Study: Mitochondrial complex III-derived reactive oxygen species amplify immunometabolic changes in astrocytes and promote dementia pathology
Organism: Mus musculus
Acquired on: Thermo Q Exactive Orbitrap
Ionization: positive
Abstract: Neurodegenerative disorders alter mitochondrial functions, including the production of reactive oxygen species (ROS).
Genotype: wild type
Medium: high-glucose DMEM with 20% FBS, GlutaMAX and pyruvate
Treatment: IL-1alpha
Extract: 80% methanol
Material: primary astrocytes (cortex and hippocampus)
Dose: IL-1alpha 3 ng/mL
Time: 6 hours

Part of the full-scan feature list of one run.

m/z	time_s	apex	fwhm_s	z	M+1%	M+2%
234.040	626	1.3e5	16	-	-	-
224.994	626	1.1e5	15	-	-	-
111.044	626	1.0e5	29	-	-	-
571.067	626	4.5e4	7	-	-	-
626.079	627	3.3e5	8	-	-	-
117.066	627	3.1e5	17	-	-	-
783.079	627	2.3e5	11	-	-	-
648.050	627	1.5e5	9	-	-	-
399.024	627	1.5e5	9	-	-	-
108.011	627	1.4e5	9	-	-	-
523.032	627	1.4e5	9	-	-	-
74.023	627	1.4e5	9	-	-	-
775.070	627	1.3e5	6	-	-	-
85.052	627	1.2e5	11	-	-	-
819.069	627	4.1e4	6	-	-	-
127.021	628	3.3e5	12	-	-	-
130.059	628	2.9e5	15	-	-	-
88.063	628	1.6e5	16	-	-	-
253.031	628	1.6e5	11	-	-	-
341.043	628	1.3e5	12	-	-	-
85.028	628	1.3e5	15	-	-	-
105.090	628	1.1e5	6	-	-	-
82.065	628	1.0e5	5	-	-	-
388.033	630	2.5e5	11	2	30	-
172.073	630	2.0e5	14	-	-	-
179.074	630	1.3e5	21	-	-	-
130.010	630	1.3e5	13	-	-	-
80.049	630	1.2e5	12	-	-	-
789.070	630	1.2e5	7	-	-	-
151.096	630	1.2e5	9	-	-	-
138.055	630	1.1e5	37	-	-	-
785.076	631	3.7e5	9	-	-	-
112.039	631	2.9e5	12	-	-	-
603.064	631	2.8e5	15	-	-	-
376.050	631	2.2e5	8	-	-	-
366.132	631	2.0e5	18	-	-	-
127.019	631	2.0e5	11	-	-	-
522.119	631	2.0e5	7	-	-	-
324.528	631	1.9e5	4	-	-	-
190.118	631	1.9e5	16	-	-	-
876.068	631	1.9e5	13	-	-	-
712.566	631	1.9e5	14	-	-	-
871.075	631	1.8e5	13	-	-	-
781.082	631	1.7e5	11	-	-	-
549.063	631	1.7e5	16	-	-	-
718.057	632	4.1e5	21	-	-	-
181.037	632	4.0e5	22	-	-	-
75.031	632	3.3e5	8	-	-	-
152.983	632	3.3e5	32	-	-	-
773.075	632	3.3e5	11	-	-	-
85.052	632	2.8e5	9	-	-	-
787.072	632	2.5e5	11	-	-	-
398.032	632	2.4e5	21	-	-	-
84.042	632	2.4e5	7	-	-	-
232.042	632	2.3e5	13	-	-	-
289.040	632	1.9e5	18	-	-	-
670.031	632	1.8e5	8	-	-	-
420.014	632	1.6e5	8	-	-	-
400.016	632	8.7e4	8	-	-	-
102.078	632	6.2e4	15	-	-	-
78.783	632	6.0e4	21	-	-	-
557.051	632	5.9e4	12	-	-	-
79.894	632	4.3e4	15	-	-	-
266.021	633	2.0e5	8	-	-	-
723.050	633	1.8e5	9	-	-	-
185.032	634	2.8e5	11	-	-	-
128.070	634	2.8e5	72	-	-	-
229.066	634	2.7e5	9	-	-	-
339.047	634	2.7e5	9	-	-	-
184.030	634	1.9e5	37	-	-	-
151.047	634	1.6e5	9	-	-	-
418.551	634	1.5e5	12	-	-	-
447.050	634	1.5e5	13	-	-	-
337.050	634	1.5e5	14	-	-	-
138.068	634	1.2e5	11	-	-	-
130.028	634	1.0e5	14	-	-	-
146.882	634	1.0e5	9	-	-	-
130.032	634	6.2e4	15	-	-	-
91.806	634	4.4e4	9	-	-	-
607.057	635	4.0e5	5	-	-	-
389.055	635	3.7e5	24	-	-	-
550.061	635	3.6e5	14	-	-	-
656.067	635	3.5e5	6	-	-	-
79.228	635	3.2e5	22	-	-	-
79.450	635	2.7e5	21	-	-	-
201.015	635	2.6e5	19	-	-	-
662.059	635	2.5e5	16	-	-	-
445.053	635	2.0e5	14	-	-	-
294.987	635	1.4e5	7	-	-	-
604.063	635	1.4e5	8	-	-	-
78.784	635	1.3e5	21	-	-	-
505.047	635	1.3e5	15	-	-	-
333.085	635	1.2e5	20	-	-	-
452.043	635	1.1e5	11	-	-	-
79.005	635	9.9e4	24	-	-	-
79.449	635	9.8e4	21	-	-	-
169.985	637	3.9e5	17	-	-	-
344.040	637	3.5e5	12	-	-	-
605.060	637	3.4e5	6	-	-	-
154.979	637	2.7e5	26	-	-	-
79.006	637	2.5e5	24	-	-	-
874.072	637	2.1e5	14	-	-	-
609.054	637	2.0e5	21	-	-	-
147.023	637	1.6e5	12	-	-	-
147.129	637	1.5e5	15	-	-	-
161.092	637	7.4e4	8	-	-	-
323.180	637	6.9e4	13	-	-	-
90.056	637	4.6e4	9	-	-	-
76.076	638	3.7e5	7	-	-	-
86.060	638	3.6e5	9	-	-	-
87.044	638	2.2e5	8	-	-	-
873.073	638	1.9e5	20	-	-	-
397.044	638	1.3e5	11	-	-	-
246.976	638	1.1e5	13	-	-	-
419.550	638	1.0e5	11	-	-	-
139.086	638	9.2e4	14	-	-	-
146.980	640	3.1e5	13	-	-	-
198.003	640	2.0e5	28	-	-	-
664.056	640	1.7e5	13	-	-	-
200.962	640	1.3e5	11	-	-	-
137.065	640	9.8e4	19	-	-	-
134.081	640	9.0e4	6	-	-	-
708.076	640	8.7e4	20	-	-	-
82.048	640	4.1e4	7	-	-	-
313.982	640	3.5e4	7	-	-	-
124.075	640	3.3e4	7	-	-	-
110.060	641	2.3e5	64	-	-	-
294.118	641	7.2e4	8	-	-	-
130.046	643	4.2e5	12	-	-	-
258.117	643	1.2e5	12	-	-	-
141.006	643	7.9e4	24	-	-	-
358.146	643	7.0e4	7	-	-	-
112.050	643	6.0e4	33	-	-	-
168.043	645	2.3e5	11	-	-	-
343.546	645	1.5e5	11	-	-	-
546.026	645	7.8e4	7	-	-	-
157.060	645	7.2e4	13	-	-	-
259.190	645	5.4e4	7	-	-	-
87.055	646	2.0e5	11	-	-	-
198.965	646	1.2e5	13	-	-	-
153.065	646	7.5e4	9	-	-	-
198.097	646	6.7e4	15	-	-	-
97.076	646	6.5e4	15	-	-	-
127.086	646	6.4e4	9	-	-	-
180.086	647	2.5e5	18	-	-	-
116.034	647	1.6e5	15	-	-	-
201.053	647	1.4e5	11	-	-	-
564.036	647	1.2e5	7	-	-	-
392.047	647	1.0e5	7	-	-	-
80.948	647	9.3e4	12	-	-	-
221.088	647	8.1e4	8	-	-	-
98.060	647	5.0e4	12	-	-	-
230.139	647	4.7e4	13	-	-	-
73.789	649	2.0e5	13	-	-	-
687.094	649	1.6e5	6	-	-	-
542.067	649	1.6e5	13	-	-	-
462.058	649	1.6e5	9	2	65	-
371.549	649	1.4e5	5	-	-	-
137.046	649	1.1e5	33	-	-	-
175.012	649	9.6e4	8	-	-	-
236.048	649	9.4e4	5	-	-	-
73.788	649	7.8e4	12	-	-	-
198.088	649	7.4e4	13	-	-	-
208.063	649	7.1e4	7	-	-	-
200.068	649	5.1e4	9	-	-	-
199.056	650	4.1e5	11	-	-	-
146.045	650	3.9e5	13	-	-	-
233.113	650	2.0e5	18	-	-	-
214.067	650	2.0e5	14	-	-	-
180.061	650	1.9e5	9	-	-	-
298.053	650	1.8e5	9	-	-	-
145.061	650	1.0e5	17	-	-	-
335.046	650	1.0e5	5	-	-	-
782.628	650	9.9e4	8	-	-	-
127.039	650	7.3e4	15	-	-	-
363.046	650	7.3e4	7	-	-	-
151.071	650	7.0e4	6	-	-	-
155.042	651	4.0e5	12	-	-	-
188.066	651	3.9e5	12	-	-	-
249.095	651	3.3e5	12	-	-	-
390.049	651	2.9e5	9	2	28	-
156.069	651	2.7e5	8	-	-	-
313.064	651	2.4e5	7	-	-	-
320.036	651	2.3e5	9	-	-	-
210.087	651	2.1e5	11	-	-	-
350.101	651	1.8e5	9	-	-	-
569.589	651	1.7e5	6	2	57	-
246.155	651	1.6e5	11	-	-	-
182.081	651	1.6e5	20	-	-	-
228.110	651	1.5e5	11	-	-	-
154.016	651	9.2e4	8	-	-	-
237.012	651	9.0e4	8	-	-	-
161.128	651	8.5e4	14	-	-	-
274.009	651	8.3e4	6	-	-	-
101.034	651	6.8e4	7	-	-	-
154.044	652	3.0e5	418	-	-	-
342.072	652	2.5e5	9	-	-	-
323.144	652	2.4e5	8	-	-	-
288.105	652	2.4e5	12	-	-	-
204.134	652	2.3e5	13	-	-	-
